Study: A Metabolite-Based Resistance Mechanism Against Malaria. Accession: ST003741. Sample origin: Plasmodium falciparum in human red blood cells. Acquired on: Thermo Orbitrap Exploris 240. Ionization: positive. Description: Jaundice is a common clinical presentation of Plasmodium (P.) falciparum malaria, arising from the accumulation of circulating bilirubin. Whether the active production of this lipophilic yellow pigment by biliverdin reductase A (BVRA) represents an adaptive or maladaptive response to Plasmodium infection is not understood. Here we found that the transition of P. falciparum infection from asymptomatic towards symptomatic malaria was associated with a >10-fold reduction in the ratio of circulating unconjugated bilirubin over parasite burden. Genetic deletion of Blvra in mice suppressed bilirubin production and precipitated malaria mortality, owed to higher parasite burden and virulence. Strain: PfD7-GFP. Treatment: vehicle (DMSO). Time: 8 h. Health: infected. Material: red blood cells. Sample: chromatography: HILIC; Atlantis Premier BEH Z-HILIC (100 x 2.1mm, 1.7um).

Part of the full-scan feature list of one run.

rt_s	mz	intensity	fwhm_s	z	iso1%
909	813.0035	9.0e4	11	-	-
909	758.1997	8.0e4	7	2	104
910	796.2104	2.8e5	15	-	-
910	723.2399	1.8e5	4	-	-
910	794.0503	1.8e5	6	-	-
910	891.5844	1.4e5	9	-	-
910	892.4095	1.3e5	17	-	-
910	890.1169	1.2e5	14	-	-
910	779.6993	1.0e5	32	-	-
910	802.4712	9.5e4	23	-	-
910	889.4671	8.8e4	11	-	-
910	858.3936	8.5e4	10	-	-
910	848.7189	7.9e4	8	-	-
911	796.6842	1.3e5	13	-	-
911	794.1027	1.2e5	13	-	-
911	800.1548	1.1e5	8	-	-
911	796.6312	1.0e5	11	-	-
911	813.0569	9.7e4	7	-	-
911	888.4696	9.6e4	22	-	-
911	847.2176	9.6e4	6	-	-
911	843.0529	9.5e4	27	-	-
911	128.0703	6.4e4	183	-	-
912	838.1632	2.8e5	5	-	-
912	843.4428	2.4e5	17	-	-
912	799.0516	1.2e5	16	-	-
912	802.5227	1.1e5	8	-	-
912	805.5824	1.0e5	16	-	-
913	858.3371	1.6e5	19	-	-
913	896.7604	1.5e5	13	-	-
913	795.4731	1.0e5	6	-	-
913	688.4102	7.1e4	14	-	-
914	891.2352	2.9e5	8	-	-
914	757.0001	1.5e5	6	-	-
914	794.6814	1.4e5	12	-	-
914	888.4090	1.1e5	17	-	-
914	885.4641	9.3e4	12	-	-
914	839.2729	9.0e4	13	-	-
915	319.0716	2.5e5	43	-	-
915	892.1744	1.3e5	11	-	-
915	892.8771	1.2e5	9	-	-
915	838.3875	9.9e4	11	-	-
915	795.3659	9.7e4	11	-	-
915	844.0509	9.6e4	6	-	-
915	886.4073	9.6e4	9	-	-
915	839.8878	7.5e4	12	-	-
915	839.1641	1.5e5	18	-	-
915	800.2074	1.2e5	26	-	-
915	849.4945	8.5e4	7	-	-
915	887.1721	7.2e4	5	-	-
915	798.9463	7.2e4	9	-	-
915	887.6420	6.3e4	10	-	-
916	813.1621	1.7e5	6	-	-
916	802.3125	1.5e5	23	-	-
916	896.3482	1.2e5	23	-	-
916	754.0959	7.7e4	5	-	-
917	802.3653	1.9e5	9	-	-
917	756.4999	1.3e5	16	-	-
917	303.8831	1.3e5	22	-	-
917	759.6511	1.1e5	11	-	-
917	838.6084	1.0e5	5	-	-
918	794.3663	1.3e5	19	-	-
918	494.8108	1.2e5	17	-	-
918	795.0520	1.1e5	14	-	-
918	838.4413	1.1e5	11	-	-
918	795.5246	9.9e4	6	-	-
918	758.3014	7.1e4	5	-	-
918	805.8454	7.1e4	6	-	-
918	845.8283	6.8e4	7	-	-
919	584.0878	5.5e5	10	1	20
919	405.0087	3.0e5	11	-	-
919	293.1891	2.5e5	8	-	-
919	894.2885	1.5e5	27	-	-
919	891.4106	1.4e5	12	-	-
919	589.0431	1.4e5	11	-	-
919	422.0353	1.3e5	11	-	-
919	585.3708	1.1e5	7	-	-
919	794.4184	1.0e5	16	-	-
919	887.7028	9.2e4	7	-	-
919	756.7001	7.4e4	13	-	-
920	721.4785	2.0e5	5	-	-
920	838.1086	1.7e5	15	-	-
920	892.2343	1.6e5	6	-	-
920	887.9393	1.5e5	8	-	-
920	796.5773	1.2e5	18	-	-
920	794.3152	8.4e4	14	-	-
920	61.0395	7.5e4	146	-	-
921	844.1613	1.9e5	16	-	-
921	723.2866	1.7e5	5	-	-
921	896.7604	1.6e5	17	-	-
921	158.9610	1.2e5	30	-	-
921	897.0522	1.2e5	6	-	-
921	723.1441	9.6e4	8	-	-
921	893.5868	9.5e4	10	-	-
921	793.3119	8.5e4	11	-	-
921	760.1470	7.9e4	6	-	-
922	840.6107	2.2e5	9	-	-
922	797.6847	1.5e5	11	-	-
922	894.4091	1.2e5	10	-	-
922	844.8291	1.2e5	18	-	-
922	758.8493	9.8e4	4	-	-
922	760.0482	9.4e4	10	-	-
922	839.9986	8.3e4	6	-	-
922	813.2144	8.0e4	8	-	-
922	795.2089	8.0e4	7	-	-
923	798.3155	1.6e5	12	-	-
923	805.5273	1.6e5	9	-	-
923	839.1087	1.4e5	18	2	133
923	798.9983	1.3e5	13	-	-
923	837.6080	9.0e4	8	-	-
923	757.7002	8.7e4	6	-	-
924	842.7213	2.2e5	9	2	59
924	890.3510	1.9e5	13	-	-
924	793.8929	1.6e5	21	-	-
924	756.3999	1.2e5	5	-	-
925	795.4203	1.7e5	18	-	-
925	850.1120	1.6e5	17	-	-
925	892.3503	1.4e5	17	-	-
925	896.2880	1.1e5	15	-	-
925	895.5231	9.8e4	7	-	-
925	888.9384	9.8e4	6	-	-
925	894.5262	8.6e4	12	-	-
925	885.5222	7.9e4	10	-	-
925	886.5253	7.7e4	7	-	-
925	754.2958	7.7e4	5	-	-
925	759.9981	7.4e4	8	-	-
926	757.6511	2.6e5	6	-	-
926	889.9983	2.3e5	16	-	-
926	723.3344	1.8e5	7	-	-
926	796.6840	1.4e5	9	-	-
926	837.8851	1.3e5	15	-	-
926	837.8285	1.3e5	11	-	-
926	805.0502	1.2e5	13	-	-
926	886.4657	1.0e5	10	-	-
926	795.5791	9.8e4	6	-	-
926	795.1575	9.5e4	8	-	-
926	837.3284	7.6e4	6	-	-
927	756.3491	1.7e5	8	-	-
927	799.7874	1.6e5	13	-	-
927	887.5279	1.3e5	4	-	-
927	799.7331	1.3e5	6	-	-
927	802.0486	1.3e5	13	-	-
927	892.5279	9.5e4	8	-	-
927	798.5261	1.3e5	7	-	-
927	802.1548	9.7e4	12	-	-
927	795.2615	8.8e4	14	-	-
928	756.5496	1.8e5	11	-	-
928	813.0568	1.5e5	17	-	-
928	795.0515	1.4e5	6	-	-
928	794.2089	1.4e5	13	-	-
928	805.6350	1.3e5	10	-	-
928	837.2741	1.2e5	19	-	-
929	721.1434	4.3e5	17	-	-
929	837.1084	1.8e5	9	-	-
929	842.7774	1.7e5	19	-	-
929	892.2344	1.6e5	14	-	-
929	858.2261	1.4e5	21	-	-
929	759.0993	1.1e5	8	-	-
930	125.9859	3.5e5	237	-	-
930	890.1755	2.0e5	18	-	-
930	756.6001	1.6e5	21	-	-
930	887.2901	1.5e5	30	-	-
930	794.9450	1.5e5	14	-	-
930	802.5231	1.4e5	7	-	-
930	889.4098	1.4e5	33	-	-
930	843.9985	1.2e5	34	-	-
930	802.5764	1.2e5	12	-	-
931	838.8865	3.6e5	13	2	60
931	759.2002	2.7e5	8	1	37
931	759.1489	2.2e5	6	-	-
931	840.8327	1.7e5	18	-	-
931	797.6310	1.3e5	6	-	-
931	793.3656	1.1e5	6	-	-
932	721.5259	2.1e5	23	-	-
932	794.9989	1.9e5	11	-	-
932	893.4700	1.8e5	11	-	-
932	758.1008	1.5e5	10	-	-
932	756.4492	1.5e5	5	2	78
932	850.6151	1.4e5	11	-	-
932	838.3307	1.4e5	12	-	-
932	795.3138	1.2e5	10	-	-
932	839.2202	1.1e5	6	3	195
932	892.2913	1.1e5	22	-	-
933	844.7179	1.7e5	18	-	-
933	758.2995	1.7e5	6	-	-
933	893.7582	1.6e5	19	-	-
933	794.0498	1.4e5	7	-	-
933	837.1643	1.2e5	19	-	-
933	88.5503	9.2e4	21	-	-
934	759.3007	3.9e5	14	-	-
934	799.8923	2.3e5	8	-	-
934	794.1542	1.9e5	9	-	-
934	805.5292	1.7e5	11	-	-
934	798.4726	1.7e5	17	-	-
934	802.4710	1.5e5	18	-	-
934	894.1712	1.4e5	7	-	-
934	839.8309	1.4e5	14	-	-
934	793.2573	1.2e5	8	-	-
934	210.1095	8.6e4	62	-	-
934	801.4180	8.5e4	16	-	-
935	887.2309	2.3e5	8	-	-
